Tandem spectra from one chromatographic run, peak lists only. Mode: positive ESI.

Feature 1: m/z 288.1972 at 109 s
mz,intensity
67.0491,33
69.0697,67
109.0979,33
116.0721,100
139.0821,33
155.0664,33
156.0724,33
168.9791,33
169.9670,67
184.2154,33
217.1450,33
222.0594,33
242.0809,33
270.2328,33

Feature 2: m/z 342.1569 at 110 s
mz,intensity
73.0278,33
74.0605,33
85.0277,33
87.0467,100
91.0578,33
97.0216,33
99.0502,33
117.0704,33
120.0787,100
120.0926,33
152.0695,33
162.0912,67
180.0924,33
184.0762,33
296.2789,33
298.1394,33
315.0864,33
315.1039,33

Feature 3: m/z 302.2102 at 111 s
mz,intensity
57.0730,33
70.0624,67
88.0737,67
88.0790,33
102.0856,33
103.0391,33
106.0896,67
137.0694,33
138.0946,33
170.0808,33
170.0991,33
240.2699,33
254.2690,33
258.2709,33
264.2650,33
284.2922,100

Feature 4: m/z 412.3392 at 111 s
mz,intensity
204.0146,100
205.0053,50

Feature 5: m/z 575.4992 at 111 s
mz,intensity
575.4127,100
575.4835,100
575.5038,100
575.5240,100

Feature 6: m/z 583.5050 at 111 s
mz,intensity
93.0750,100
279.2514,100
338.3338,100
399.0179,100
565.4717,100

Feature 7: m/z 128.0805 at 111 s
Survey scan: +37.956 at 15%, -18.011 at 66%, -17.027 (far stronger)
mz,intensity
44.0478,33
57.0465,100
96.0497,33

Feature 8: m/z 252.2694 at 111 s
mz,intensity
59.0474,33
59.0517,33
67.0515,33
86.0024,33
101.0560,33
118.0579,33
136.0578,33
136.0677,100
148.1085,33
164.0563,33

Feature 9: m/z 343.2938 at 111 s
mz,intensity
240.2350,100
282.2724,50
282.2983,50

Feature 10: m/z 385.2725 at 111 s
mz,intensity
67.0492,100
129.0690,100

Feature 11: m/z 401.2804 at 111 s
mz,intensity
85.0252,100
85.0343,100
86.0324,100
89.0537,50
97.0965,50
133.0764,50
240.2612,50
298.2635,100
298.2805,100
312.2968,50
355.1022,50

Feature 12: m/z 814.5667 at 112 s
mz,intensity
184.0554,33
184.0707,67
755.4991,100
755.5300,33
794.6370,33

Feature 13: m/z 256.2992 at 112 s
mz,intensity
45.0306,50
57.0709,100
62.0575,50
102.0913,100
210.0825,50

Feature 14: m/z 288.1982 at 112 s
mz,intensity
156.0691,100
227.0544,100
270.2377,100

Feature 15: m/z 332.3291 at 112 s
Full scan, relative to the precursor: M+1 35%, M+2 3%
mz,intensity
58.0678,25
91.0499,75
240.2634,100

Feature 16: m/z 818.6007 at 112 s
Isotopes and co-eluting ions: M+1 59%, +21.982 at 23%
mz,intensity
184.0764,100
185.0787,20
651.5511,20
677.5450,20
792.5826,40
792.6301,20
816.1517,20

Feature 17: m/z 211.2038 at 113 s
mz,intensity
93.0669,100
107.0863,100
128.0557,100
153.0660,100
183.0712,100

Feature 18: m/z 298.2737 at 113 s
mz,intensity
61.0104,10
75.0264,2
136.0628,100

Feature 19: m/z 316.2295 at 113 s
mz,intensity
256.1053,100

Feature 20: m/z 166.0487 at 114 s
mz,intensity
82.0686,50
83.0608,50
92.0516,50
103.0577,100
104.0487,50
106.0347,50
110.0616,100
120.0820,100
121.0386,50
123.0817,100
124.0783,50
124.0940,50
148.0453,100
166.0477,50

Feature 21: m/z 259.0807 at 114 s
mz,intensity
43.0546,33
55.0530,33
57.0667,33
62.0587,33
90.0884,33
126.0647,100
127.0639,67
188.0828,33
214.0566,67

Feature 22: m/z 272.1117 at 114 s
mz,intensity
55.0541,50
57.0657,50
67.0504,50
69.0675,50
81.0698,100
83.0877,50
86.0585,100
90.0511,50
95.0813,50
105.0631,50
140.0834,50
224.2303,50
230.1374,100
231.1212,50
254.2513,100
254.2871,50

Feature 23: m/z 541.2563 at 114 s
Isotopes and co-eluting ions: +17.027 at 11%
mz,intensity
312.3318,15
541.2600,100

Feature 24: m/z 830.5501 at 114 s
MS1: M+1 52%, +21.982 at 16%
mz,intensity
86.0950,16
184.0727,48
725.4610,16
732.4952,16
732.5066,16
732.5294,63
732.5826,48
771.4421,16
771.4890,100

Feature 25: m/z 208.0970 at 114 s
mz,intensity
56.0490,33
66.0336,33
69.0698,33
70.0672,33
74.0570,67
74.0655,100
108.0658,67
120.0851,33
125.0853,67
142.0830,67
146.1196,67
148.0351,33
149.0798,33

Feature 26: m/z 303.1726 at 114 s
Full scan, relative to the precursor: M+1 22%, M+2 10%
mz,intensity
69.0721,67
72.0799,67
81.0736,33
83.0813,33
84.0472,33
95.0827,33
116.0163,33
116.0481,33
123.1144,33
142.1584,100
144.0040,33
152.0681,33
154.1581,33
162.0199,33
170.0845,33
200.1474,67
200.1693,67
285.1033,67

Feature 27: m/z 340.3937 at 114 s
mz,intensity
57.0710,28
87.0403,14
114.0900,14
136.0596,14
136.0694,28
209.1670,43
322.2486,43
340.3921,100

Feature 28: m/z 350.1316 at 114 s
mz,intensity
86.0950,20
89.0577,20
132.0411,20
173.0627,20
218.0844,100
244.2178,40
288.2415,20

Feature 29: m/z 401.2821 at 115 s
mz,intensity
85.0279,33
86.0272,67
89.0617,33
240.2744,67
298.2419,67
298.2540,100
298.2783,67
384.2549,33

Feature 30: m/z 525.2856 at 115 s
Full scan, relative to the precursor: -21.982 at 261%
mz,intensity
184.0766,7
185.0712,7
525.2851,100

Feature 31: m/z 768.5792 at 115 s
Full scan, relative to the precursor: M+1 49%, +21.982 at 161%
mz,intensity
184.0708,67
185.0731,10
525.2883,10
585.4681,10
627.5156,100
627.5331,39
627.5648,39
709.4644,29
709.4944,19
709.5131,29
754.4997,10

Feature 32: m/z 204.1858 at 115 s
mz,intensity
43.0214,25
57.0667,25
58.9945,25
81.0647,25
84.0497,50
95.0799,25
102.0870,25
103.0976,50
104.1002,25
119.0386,25
123.0738,25
130.0671,75
131.0610,25
132.0345,25
132.0668,25
133.0456,100
158.0838,50
162.0591,50

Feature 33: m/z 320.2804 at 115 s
mz,intensity
158.0361,33
228.2268,100
228.2438,33

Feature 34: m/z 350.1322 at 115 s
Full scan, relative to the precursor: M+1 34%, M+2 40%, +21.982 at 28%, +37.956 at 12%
mz,intensity
200.2069,15
218.0884,100
218.1070,15

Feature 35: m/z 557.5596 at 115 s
mz,intensity
89.0563,33
256.2559,100
284.2921,67
312.3066,33
312.3190,67
312.3389,33

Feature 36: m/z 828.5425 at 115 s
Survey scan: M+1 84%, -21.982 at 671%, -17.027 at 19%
mz,intensity
769.4677,25
769.4989,8
806.5170,8
806.5689,17
806.6088,25
806.6248,8
828.5385,100

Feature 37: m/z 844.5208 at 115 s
mz,intensity
785.4222,28
785.5285,9
786.5213,9
828.5304,9
844.5192,100

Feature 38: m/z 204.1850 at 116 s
mz,intensity
53.0427,33
58.9977,33
84.0394,33
84.0510,100
85.0213,67
85.0317,33
95.0867,33
96.0456,33
98.0988,33
103.0947,33
103.9583,33
114.0539,67
130.0623,33
131.0642,33
132.0458,67
132.0587,33
133.0456,67
133.0569,67

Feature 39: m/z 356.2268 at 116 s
mz,intensity
83.0850,6
101.0574,6
109.0276,9
141.0629,6
142.0695,9
152.9964,12
153.0068,9
153.9957,6
154.0062,6
170.0661,6
181.0518,6
181.0650,6
182.0743,9
198.0652,12
261.0243,30
262.0264,100
274.0998,16
275.1011,9

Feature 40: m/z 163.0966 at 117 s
mz,intensity
45.0344,100
80.0507,100
91.0540,100
105.0343,100
135.0501,100
135.0599,100
163.1003,100

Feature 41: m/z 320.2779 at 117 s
mz,intensity
88.0751,40
105.0300,20
134.0835,20
228.2291,100
312.3516,20
320.2815,40

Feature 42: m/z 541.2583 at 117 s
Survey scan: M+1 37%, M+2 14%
mz,intensity
133.0879,100

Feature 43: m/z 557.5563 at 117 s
mz,intensity
90.0564,33
228.2419,33
256.2651,100
284.2995,33
312.3119,33
312.3342,67

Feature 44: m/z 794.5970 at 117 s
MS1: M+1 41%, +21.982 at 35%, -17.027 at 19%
mz,intensity
184.0746,41
611.4448,4
611.4934,9
653.5294,13
653.5616,9
653.5868,4
711.4270,4
735.4417,13
735.4646,4
735.5027,9
770.5096,9
770.5330,9
770.5720,4
770.6539,4
792.0886,4
794.5940,100

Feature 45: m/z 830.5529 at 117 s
mz,intensity
86.0924,7
184.0765,13
184.0823,7
647.5153,7
749.4747,7
771.4655,20
771.5201,7
808.5464,13
808.5903,13
808.6622,7
830.5589,100

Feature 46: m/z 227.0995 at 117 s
mz,intensity
41.0401,33
55.0165,33
55.0540,33
65.0382,33
69.0768,100
79.0606,33
84.0872,33
93.0723,33
96.0484,33
107.0835,33
181.1068,33

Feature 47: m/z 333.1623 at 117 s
mz,intensity
126.0584,100
214.2149,100

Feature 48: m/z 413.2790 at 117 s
mz,intensity
93.0669,50
109.0996,50
170.0735,50
273.1958,50
310.2343,50
310.2615,100
310.2813,50
413.2850,50

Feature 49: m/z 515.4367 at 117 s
mz,intensity
214.1347,50
515.4442,100

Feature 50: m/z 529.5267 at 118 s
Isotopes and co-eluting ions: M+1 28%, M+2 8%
mz,intensity
133.0781,20
256.2561,100
256.2921,20
284.2900,80
284.3066,40

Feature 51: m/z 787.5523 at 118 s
mz,intensity
184.0727,100
185.0674,7
785.1552,4

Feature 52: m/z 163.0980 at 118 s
mz,intensity
41.0374,33
45.0315,100
55.0582,33
57.0667,33
68.0134,33
77.0346,33
77.0420,67
80.0507,67
81.0496,33
108.0409,33
118.0503,33
119.0202,33
119.0678,67
135.0435,33
135.0517,33
146.0261,67
148.0726,67
148.0846,67

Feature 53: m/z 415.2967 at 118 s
mz,intensity
45.0353,25
72.0787,8
89.0630,57
119.0816,100
133.0878,25
144.0090,8
254.2780,8
254.2915,17
295.2401,8
312.2720,33
341.1026,8
387.1469,8
397.2458,8

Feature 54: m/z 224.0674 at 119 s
mz,intensity
89.0603,100
142.0310,50

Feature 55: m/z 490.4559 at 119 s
mz,intensity
140.1449,9
351.3126,17
377.3500,17
490.4582,100

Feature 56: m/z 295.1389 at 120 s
mz,intensity
109.1011,10
136.0579,10
163.0966,100

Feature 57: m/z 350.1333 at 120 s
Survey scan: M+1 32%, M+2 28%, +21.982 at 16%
mz,intensity
43.0150,20
73.0255,20
84.0601,20
96.0553,20
152.0836,20
173.0737,40
200.0798,40
200.0917,20
218.0885,100

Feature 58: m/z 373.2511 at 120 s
mz,intensity
85.0253,50
266.9859,50
270.2240,50
270.2401,100

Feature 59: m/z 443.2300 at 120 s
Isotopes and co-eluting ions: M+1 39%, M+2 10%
mz,intensity
415.1898,11
415.2126,11
443.2360,100

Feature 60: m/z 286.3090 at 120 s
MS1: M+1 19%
mz,intensity
44.0534,100
45.0325,33
57.0709,67
62.0576,33
85.1017,100
115.0391,33
154.0569,33
154.0952,100
154.1022,67
243.0902,33
268.3032,100
268.3170,67

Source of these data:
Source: Homo sapiens
MS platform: ABI Sciex 6600 TripleTOF
Material: Cultured cells
Genotype: circLARP2 knockout
Strain: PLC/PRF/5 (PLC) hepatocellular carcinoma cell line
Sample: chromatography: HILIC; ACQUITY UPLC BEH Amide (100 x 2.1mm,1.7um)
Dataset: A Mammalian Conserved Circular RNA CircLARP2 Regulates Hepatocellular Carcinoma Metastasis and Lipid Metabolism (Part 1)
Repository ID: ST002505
